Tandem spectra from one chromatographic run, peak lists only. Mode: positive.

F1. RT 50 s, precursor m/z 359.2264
strong (>30%): 185.1631 199.1788 213.1585 227.1728 357.2136 359.2245
medium (5-30%): 86.0950 133.0612 148.0612 214.1623 244.1271 246.1475 247.1266 342.1956

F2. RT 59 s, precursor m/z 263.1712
strong (>30%): 157.1319 185.1271 244.1626
medium (5-30%): 86.0954 87.0989 98.0621 126.0547 147.1097 158.1332 188.0705 205.0984 226.1521 244.1228 245.1688

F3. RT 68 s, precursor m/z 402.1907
strong (>30%): 148.0597 188.0685 205.0882 235.0919 332.1405 400.2343
medium (5-30%): 101.1022 130.0452 183.1478 203.1010 205.1124 230.1148 285.1537 314.1302

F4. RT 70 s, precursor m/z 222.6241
strong (>30%): 130.0496 173.1277 201.1227
medium (5-30%): 88.0208 99.0062 110.0704 115.0858 158.1349 163.1187 185.1619 213.0814 214.1336 214.1578 214.1870

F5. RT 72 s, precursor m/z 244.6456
strong (>30%): 104.0539 106.0480 113.0680 120.0799 129.0973 147.0751 147.1146 180.1057 201.1202 209.1426 217.1292 218.1364 230.1141 236.1176

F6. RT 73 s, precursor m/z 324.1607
strong (>30%): 183.1473 229.1500 272.1328 273.1284
medium (5-30%): 112.0837 132.1003 184.1584 200.1452 205.0946 223.0982 269.1519 301.1664 307.1282 318.1152

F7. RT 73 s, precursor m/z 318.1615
strong (>30%): 132.1016 187.0697 189.1244 217.1381 229.1239 245.1295 318.1569
medium (5-30%): 140.0861 143.1204 183.1460 201.1219 299.1730 300.1590 316.1907

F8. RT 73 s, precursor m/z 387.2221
strong (>30%): 187.1052 201.1234 203.1014 387.2180
medium (5-30%): 116.0694 173.1270 188.0709 205.0975 215.1348 240.0985 244.1319 268.1609 274.1239 385.2373

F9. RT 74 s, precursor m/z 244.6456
strong (>30%): 84.0766 120.0754 129.1020 147.1072 197.1648 217.1289 226.1525
medium (5-30%): 104.0522 148.0827 171.1460 179.1203 182.0799 188.0580 217.1650

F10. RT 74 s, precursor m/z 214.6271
strong (>30%): 130.0476 169.1319 185.1318
medium (5-30%): 84.0456 106.9926 115.0707 132.0984 141.0535 147.0976 183.1510 197.0605 199.1064 211.0691 213.1161

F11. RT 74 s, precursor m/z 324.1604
strong (>30%): 213.0861 229.1550 272.1350 301.1641
medium (5-30%): 86.0992 120.0623 173.1207 175.1123 183.1526 219.1322 233.1441 247.1206 255.1017 301.1110

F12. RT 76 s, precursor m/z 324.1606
strong (>30%): 229.1559 272.1334
medium (5-30%): 86.0974 141.1004 183.1264 183.1484 200.1533 219.1022 219.1439 228.1153 244.1536 272.0999 273.1446 301.1531

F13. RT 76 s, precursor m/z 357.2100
strong (>30%): 173.0903 242.1473 357.2050
medium (5-30%): 116.0693 169.0953 183.1509 197.1275 215.1348 226.1139 243.1323 262.1364 268.1630 355.1805 355.1977

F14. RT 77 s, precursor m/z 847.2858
strong (>30%): 807.9919 847.2879
medium (5-30%): 229.1246 241.0823 244.1246 276.1332 282.1085 310.0970 328.1126 345.1581 414.2372 429.1768 474.1831 603.2468

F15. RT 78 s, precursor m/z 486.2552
strong (>30%): 229.1510 244.1265 245.1183 486.2529
medium (5-30%): 102.0576 129.0609 203.0996 217.1336 230.1139 230.1484 231.0951 244.1698 258.1033 286.1740

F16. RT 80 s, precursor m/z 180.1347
strong (>30%): 84.0787 86.0996 87.1044 119.0911 129.0918 132.1043 147.1092 164.0761

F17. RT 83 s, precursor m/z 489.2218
strong (>30%): 203.0992 229.1525
medium (5-30%): 230.1109 230.1557 231.0984 244.1275 244.1631 245.0737 245.1152 258.1084 263.0628 486.2543 487.2514 489.2220

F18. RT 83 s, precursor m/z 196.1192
strong (>30%): 120.0797
medium (5-30%): 84.0835 98.0569 102.1088 103.0507 147.1054 148.1228 158.0821 165.1024 168.0983 169.1267 177.0504 179.0870 196.1176

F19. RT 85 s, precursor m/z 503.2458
strong (>30%): 187.1067 243.1072 244.1259 372.1511 501.2620 503.2462
medium (5-30%): 226.0805 227.0773 227.1006 244.0903 261.1407 344.1806 373.1338 486.2313

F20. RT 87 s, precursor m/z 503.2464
strong (>30%): 187.1028 243.1080 243.1306 244.1261 372.1520 501.2683 503.2489
medium (5-30%): 188.1071 226.0859 244.0954 344.1809 373.1399 485.2262 487.2367

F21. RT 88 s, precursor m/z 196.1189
strong (>30%): 120.0818 129.1013 169.1323
medium (5-30%): 97.0440 101.1051 112.1119 121.0425 121.0737 124.1147 129.0755 130.0867 138.0810 138.1306 147.1057

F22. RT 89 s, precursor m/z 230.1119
strong (>30%): 116.0682 211.1052 230.1114
medium (5-30%): 86.0906 113.0385 117.0704 120.0882 129.0898 171.1071 173.1303 181.0977 183.1186 212.1134 213.0870

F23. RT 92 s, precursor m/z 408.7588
strong (>30%): 213.1206
medium (5-30%): 116.0669 129.0979 199.1785 200.1829 201.1159 217.0790 227.1721 275.2020 298.1381 312.1491 407.1530 407.1897 408.7635

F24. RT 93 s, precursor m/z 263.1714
strong (>30%): 157.1323 185.1275 244.1645
medium (5-30%): 86.0964 120.0810 158.1346 188.0488 195.1115 205.0926 226.1508 244.1080 245.0914 245.1611 246.0945

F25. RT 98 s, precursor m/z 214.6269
strong (>30%): 84.0437 130.0493 185.1273
medium (5-30%): 84.0696 85.0464 86.0961 102.0528 115.0836 129.0974 131.0509 157.1332 166.1191 168.0999 183.1484

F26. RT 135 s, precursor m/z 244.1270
strong (>30%): 86.0957
medium (5-30%): 85.9401 129.1013 130.0578 167.0626 181.0778 181.1166 181.1676 192.0649 197.0884 197.1033 225.1254 229.1141 242.1321

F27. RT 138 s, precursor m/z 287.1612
strong (>30%): 116.0685 287.1653
medium (5-30%): 84.0781 86.0969 120.0788 169.1076 185.1581 186.1341 192.1081 197.1005 209.1325 214.1305 217.0812 235.1234

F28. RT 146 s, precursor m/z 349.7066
strong (>30%): 143.1169 171.1116 183.1476 211.1434 217.1170 312.1910
medium (5-30%): 120.0667 144.1208 172.1137 199.1071 218.1179 294.1784 313.1927 318.1633

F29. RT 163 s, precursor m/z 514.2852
strong (>30%): 229.1526
medium (5-30%): 230.1559 514.2856
weak (<5%): 169.1331 183.1445 187.0697 187.1079 203.1029 241.1140 286.1407 328.2229 367.2298 383.1897 512.3100

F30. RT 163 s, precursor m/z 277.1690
strong (>30%): 86.0945 167.0789 183.1476 184.1033 212.1011 229.1481
medium (5-30%): 87.1014 130.0921 136.0009 166.0486 184.1544 211.1454 235.0807 257.1509

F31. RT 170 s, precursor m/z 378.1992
strong (>30%): 185.1635 213.1581 229.1521 376.2242
medium (5-30%): 120.0742 173.1273 186.1684 201.1212 212.0990 214.1551 217.1352 230.1554 244.1262 245.1316

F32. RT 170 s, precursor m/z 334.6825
strong (>30%): 201.1217 212.1013 229.1534
medium (5-30%): 86.0965 167.0801 184.1058 195.0769 202.1243 229.1184
weak (<5%): 156.1011 213.1062 230.1552 309.1499 326.1740

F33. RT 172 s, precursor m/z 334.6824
strong (>30%): 201.1217 212.1031 229.1531
medium (5-30%): 86.0968 156.0996 167.0797 183.1439 184.1043 195.0758 202.1263 229.1150 309.1432
weak (<5%): 213.1007 326.1637

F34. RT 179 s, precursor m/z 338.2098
strong (>30%): 116.0702 237.1340
medium (5-30%): 86.0986 110.0718 117.0759 164.1158 166.0617 209.1383 220.1083 229.1524 233.1402 261.1298 262.1398 279.1430

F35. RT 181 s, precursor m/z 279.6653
strong (>30%): 120.0797 166.0844 171.1478 199.1420
medium (5-30%): 86.0949 98.0590 103.0515 120.0599 121.0750 169.1357 182.1160 195.1053 263.1367 264.1311

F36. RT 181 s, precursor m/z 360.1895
strong (>30%): 263.1402 360.1884
medium (5-30%): 116.0710 128.1026 199.1792 203.1211 227.1794 229.1232 229.1600 231.1105 244.1231 341.1735 358.2065 358.2732

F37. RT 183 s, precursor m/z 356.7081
strong (>30%): 229.1525
medium (5-30%): 116.0695 183.1497 197.1035 199.1788 223.1116 227.1698 230.1534 240.1445 269.1143 337.2002
weak (<5%): 86.0960 183.1209 212.1446

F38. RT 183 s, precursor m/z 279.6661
strong (>30%): 120.0804 166.0805 171.1500 199.1453 263.1281
medium (5-30%): 167.1135 169.1312 172.1562 175.0787 193.1348 197.1188 212.1042 231.1076 235.1805

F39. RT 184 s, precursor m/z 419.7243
strong (>30%): 230.1109
medium (5-30%): 116.0714 155.0787 183.1488 213.0835 217.1310 231.1108 245.1254 252.1320 337.2145 365.2108 399.2013
weak (<5%): 118.0874 120.0793

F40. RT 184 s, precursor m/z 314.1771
strong (>30%): 116.0685 217.1306 229.1458 245.1253
medium (5-30%): 120.0825 132.1002 155.0782 171.1125 173.1132 184.1591 195.0750 246.1308 295.1274 302.1463

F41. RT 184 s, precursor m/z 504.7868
strong (>30%): 229.1519 230.1108
medium (5-30%): 116.0694 183.1476 197.1292 204.1345 213.0849 215.1325 226.1160 231.1162 251.1204 390.2023 468.2403 503.2845

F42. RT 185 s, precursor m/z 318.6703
strong (>30%): 116.0698 233.1281 261.1201 261.1581
medium (5-30%): 117.0705 120.0794 136.0756 233.1650 234.1288 234.1734 262.1239
weak (<5%): 244.1404 262.1578 279.1111

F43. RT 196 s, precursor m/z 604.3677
strong (>30%): 229.1539
medium (5-30%): 215.1366 229.0967 230.1545 235.1420 245.1138 249.1600 263.1391 277.1447 326.2046 328.2212 376.2241 602.3551 604.3615

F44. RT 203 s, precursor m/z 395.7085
strong (>30%): 86.0925 229.1514 230.1553 245.1304 261.1213
medium (5-30%): 116.0729 136.0738 169.1339 217.1367 227.1108 233.1302 267.1666 302.1466 350.2169

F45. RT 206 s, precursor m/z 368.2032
strong (>30%): 116.0707
medium (5-30%): 86.0993 117.0729 120.0811 136.0742 185.1627 213.1583 217.1312 229.1519 245.1279 261.1157 263.1355 293.1551 360.1897

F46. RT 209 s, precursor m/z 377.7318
strong (>30%): 116.0688 229.1508 296.1946
medium (5-30%): 86.0922 169.1272 224.1196 226.1847 230.1650 247.1761 254.1792 282.1833 312.1558 360.1893 361.1837

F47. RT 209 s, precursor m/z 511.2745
strong (>30%): 245.1134
medium (5-30%): 116.0697 171.1470 197.1290 199.1419 209.0926 217.1264 227.1015 229.1484 244.0985 244.1269 283.1247 455.2667 472.2879

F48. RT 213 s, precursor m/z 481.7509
strong (>30%): 120.0795 223.1049 227.1007
medium (5-30%): 121.0835 171.1112 199.1075 217.1299 224.1115 226.1174 229.1552 245.1244 246.1301 268.1637 326.1676

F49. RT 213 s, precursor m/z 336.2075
strong (>30%): 86.0958 120.0800 132.1014 171.1475 199.1414
medium (5-30%): 121.0837 167.1152 182.1170 195.1122 200.1460 217.1278 245.1302 294.1891 296.1976

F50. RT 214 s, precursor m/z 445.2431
strong (>30%): 136.0766 217.1321 229.1515 235.1439 245.1270 263.1368 383.2267
medium (5-30%): 116.0723 155.0835 236.1417 286.1786 360.1975 384.2141 399.1892

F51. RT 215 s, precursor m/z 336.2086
strong (>30%): 86.0962 120.0801 132.1016 171.1488
medium (5-30%): 98.0613 126.0529 133.1079 167.1135 169.1313 195.1128 199.1385 217.1309 279.1749 296.2011

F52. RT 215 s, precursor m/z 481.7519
strong (>30%): 116.0707 120.0810 171.1094 217.1328 223.1087 224.0960 227.0939 229.1552 244.1266 245.1231 252.1322 366.2365 479.2357
medium (5-30%): 213.1160

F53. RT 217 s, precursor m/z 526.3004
strong (>30%): 215.1359 395.2256 526.3002
medium (5-30%): 158.0830 171.0914 181.0951 227.1536 229.1178 229.1540 255.1390 267.1461 284.1755 312.1746 413.2224

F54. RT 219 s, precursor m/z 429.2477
strong (>30%): 229.1522 299.1041 429.2485
medium (5-30%): 116.0723 158.0829 171.0904 174.0575 184.1081 227.1536 230.1621 297.1057 298.1686 312.1582 316.1704

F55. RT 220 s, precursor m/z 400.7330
strong (>30%): 116.0701
medium (5-30%): 86.0931 117.0700 229.1538 233.1425 269.1418 330.1907 334.1854 361.2018 362.1763 363.1791 384.2171 398.2219 399.1872

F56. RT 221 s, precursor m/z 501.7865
strong (>30%): 229.1509
medium (5-30%): 116.0685 127.0849 155.0791 183.1506 185.1656 199.1127 213.1596 235.1176 244.1351 263.1422 286.1761 383.2061 473.2709

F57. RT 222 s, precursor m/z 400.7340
strong (>30%): 116.0675 229.1505 230.1570 244.1255 251.1501 362.1779
medium (5-30%): 110.0593 167.0679 178.1297 213.0618 225.0879 261.1043 331.2242 334.1884

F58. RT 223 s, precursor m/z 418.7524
strong (>30%): 229.1520
medium (5-30%): 116.0707 166.0550 183.1525 207.1094 230.1120 230.1455 233.1294 268.0993 285.1373 286.1419 398.2132 399.2165 417.2211

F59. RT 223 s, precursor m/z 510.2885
strong (>30%): 116.0707 213.1645 229.1566 245.1160 263.1353 282.1423 395.2253
medium (5-30%): 183.1519 185.1584 246.1301 367.2166 376.2285 405.2162 508.2075

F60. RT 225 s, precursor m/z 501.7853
strong (>30%): 213.1591 229.1535 383.2260
medium (5-30%): 116.0735 136.0767 185.1495 185.1677 217.1351 230.1564 245.1207 286.1722 367.2251 376.2150 408.1955

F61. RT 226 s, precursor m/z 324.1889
strong (>30%): 179.1107 220.1386 324.1848
medium (5-30%): 105.0419 132.0972 143.0780 177.0993 179.0688 197.1061 231.1248 244.1351 307.1439 310.2135 319.1925

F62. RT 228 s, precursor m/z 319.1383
strong (>30%): 319.1373
medium (5-30%): 116.0624 163.0621 231.1256 233.1362 277.1251
weak (<5%): 182.0661 186.1023 188.0526 203.1408 246.1125 274.0870 275.1354 278.1252

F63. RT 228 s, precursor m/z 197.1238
strong (>30%): 197.1252
medium (5-30%): 123.0932 156.0781 169.1300

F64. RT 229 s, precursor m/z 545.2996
strong (>30%): 116.0697 229.1534
medium (5-30%): 117.0729 169.1363 197.1355 201.1233 211.1432 213.1594 237.1266 255.1305 263.1340 360.1988 369.1654 383.2210

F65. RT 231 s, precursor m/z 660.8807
strong (>30%): 197.1280 344.1821
medium (5-30%): 169.1308 199.1035 227.1039 229.1518 245.1140 296.1907 342.1760 345.1842 376.1859 395.2643 583.3240 659.3436

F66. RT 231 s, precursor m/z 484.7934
strong (>30%): 116.0717 120.0794 132.1008 133.1088 195.1120 197.1270 215.1371 229.1484 230.1633 245.1326 345.7145 374.2029 397.2485
medium (5-30%): 199.1059

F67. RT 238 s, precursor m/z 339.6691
strong (>30%): 116.0699 183.1438 258.0594 268.1418 325.1469
medium (5-30%): 117.0727 163.0692 212.1225 214.0726 221.0984 231.0936 257.0710 259.1128 328.1805

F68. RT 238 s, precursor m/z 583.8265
strong (>30%): 229.1525 241.1525 242.1512 342.1798 344.1778 360.1925
medium (5-30%): 86.0985 214.1568 227.0893 245.1283 263.1392 264.1356 345.1761 455.2607

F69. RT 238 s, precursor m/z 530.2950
strong (>30%): 215.1381 229.1506 283.1079 530.2935
medium (5-30%): 97.0578 127.0824 143.1166 230.1636 244.1343 245.0372 245.1113 255.1060 285.2132 379.2565

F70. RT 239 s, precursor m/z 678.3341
strong (>30%): 183.1478 211.1437 229.1498 258.0598 325.1357 326.2076 353.1326 678.3297
medium (5-30%): 230.1152 244.1322 245.1333 344.1822 360.1900 563.2455

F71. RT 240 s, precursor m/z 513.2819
strong (>30%): 147.0777 229.1550 245.1120 246.1111 283.1071
medium (5-30%): 116.0305 187.1033 199.1427 227.1128 255.0821 255.1148 256.0632 319.1395 416.1755

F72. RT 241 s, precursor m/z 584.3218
strong (>30%): 116.0672 183.1570 211.1339 229.1543 231.1234 259.1143 263.1452 326.2096 327.2122 356.1688 357.1671 469.2562
medium (5-30%): 229.1156 360.1808

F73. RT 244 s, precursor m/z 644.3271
strong (>30%): 229.1546
medium (5-30%): 211.1466 230.1158 230.1613 245.1208 257.1508 284.1057 289.1572 340.1330 340.1814 363.1584 365.2620 416.1701 642.3641

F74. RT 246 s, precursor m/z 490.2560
strong (>30%): 229.1534 359.1567
medium (5-30%): 116.0714 199.1113 200.1606 210.0614 217.1343 229.1023 230.1539 245.1124 310.2097 327.1220 473.2534 473.2708

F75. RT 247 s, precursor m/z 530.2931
strong (>30%): 229.1545
medium (5-30%): 211.1430 215.1409 219.8016 229.1031 278.1302 278.2284 284.1199 302.1453 374.2052 410.1633 453.2068 464.2221 495.3014

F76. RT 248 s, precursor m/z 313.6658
strong (>30%): 116.0702 206.0554 273.1323
medium (5-30%): 160.0529 178.0576 183.1476 188.0457 200.1607 274.1367 301.1284
weak (<5%): 185.1057 189.0645 211.1392 302.1310

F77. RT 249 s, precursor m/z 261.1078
strong (>30%): 261.1042
medium (5-30%): 136.0744 199.1249 219.1024 245.0247

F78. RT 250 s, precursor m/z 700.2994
strong (>30%): 307.1039 420.1926 421.1960 473.2691 567.2590
medium (5-30%): 120.0811 183.1525 229.1552 230.1565 245.1130 360.1908 422.1831 474.2687 568.2713

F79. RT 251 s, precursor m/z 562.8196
strong (>30%): 199.1422 229.1543 245.1237 342.1751 344.1759
medium (5-30%): 101.0740 118.0858 173.1038 182.0938 230.1729 298.2089 344.1133 455.2583 560.2967

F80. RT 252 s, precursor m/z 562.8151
strong (>30%): 199.1308 227.0990 229.1525 245.1035 342.1789 344.1836
medium (5-30%): 171.1453 230.1636 302.1572 463.7453 472.2885 555.3200 560.2746 561.3046

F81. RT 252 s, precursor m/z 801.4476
strong (>30%): 263.1369 360.1891
medium (5-30%): 197.1264 229.1557 244.1312 264.1473 331.1716 344.1781 361.1927 362.1945 409.2429 638.3542 798.4628
weak (<5%): 224.1342

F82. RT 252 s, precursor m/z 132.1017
strong (>30%): 132.1009
medium (5-30%): 86.0977

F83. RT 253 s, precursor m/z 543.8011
strong (>30%): 116.0696 229.1519
medium (5-30%): 230.1552 233.1379 244.1269 255.1104 261.1302 358.1854
weak (<5%): 217.1303 244.1641 245.1240 365.2283 392.1778 477.2689

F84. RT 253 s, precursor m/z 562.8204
strong (>30%): 120.0768 183.1460 199.1422 227.1080 229.1526 245.1165 342.1758 344.1816
medium (5-30%): 168.1084 171.1465 217.1326 235.1189 345.1823 483.6885

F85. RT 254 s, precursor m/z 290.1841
strong (>30%): 248.1332 290.1837
medium (5-30%): 110.0738 115.1105 116.0691 118.0826 120.0868 161.1032 171.1072 205.0863 223.1388 251.1479 252.1665 274.2025

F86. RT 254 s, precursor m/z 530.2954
strong (>30%): 229.1547 230.1484 283.1009 299.1358 530.2999
medium (5-30%): 116.0589 175.1077 177.1040 199.1779 241.1521 303.1438 318.0908 325.1529 376.2171

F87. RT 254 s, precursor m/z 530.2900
strong (>30%): 229.1518 299.1366 530.2928
medium (5-30%): 155.0777 197.1233 206.0894 212.1022 271.1332 342.1786 349.2310 393.2176 410.1907 427.2090 528.2377

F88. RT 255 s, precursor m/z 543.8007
strong (>30%): 116.0705 215.1297 229.1492
medium (5-30%): 168.0895 230.1015 230.1580 232.9137 311.0458 317.1808 342.1748 358.1941 371.2102 456.2473 484.7861

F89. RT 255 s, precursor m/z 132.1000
strong (>30%): 86.0957 132.0989
medium (5-30%): 122.0232

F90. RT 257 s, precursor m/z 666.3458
strong (>30%): 116.0711 120.0829 182.1180 229.1533 245.1134 251.1808 279.1635 280.1674 307.1646 326.2050 340.1376 404.2053 502.1756 666.3529

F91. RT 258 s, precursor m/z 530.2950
strong (>30%): 229.1509 230.1610
medium (5-30%): 155.0828 167.0702 174.0963 181.1161 235.1371 245.1063 264.1512 265.1605 300.0542 302.1361 314.1271 450.2279

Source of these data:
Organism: Staphylococcus haemolyticus
Instrument: maXis
Preparation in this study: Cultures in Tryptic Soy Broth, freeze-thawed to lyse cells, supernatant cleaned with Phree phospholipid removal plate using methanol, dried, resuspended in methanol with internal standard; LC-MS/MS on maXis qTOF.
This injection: material: bacterial culture supernatant extract; medium: Tryptic Soy Broth; setting: healthy human skin isolate; extract: methanol
Study: Staphylococcus healthy skin isolates
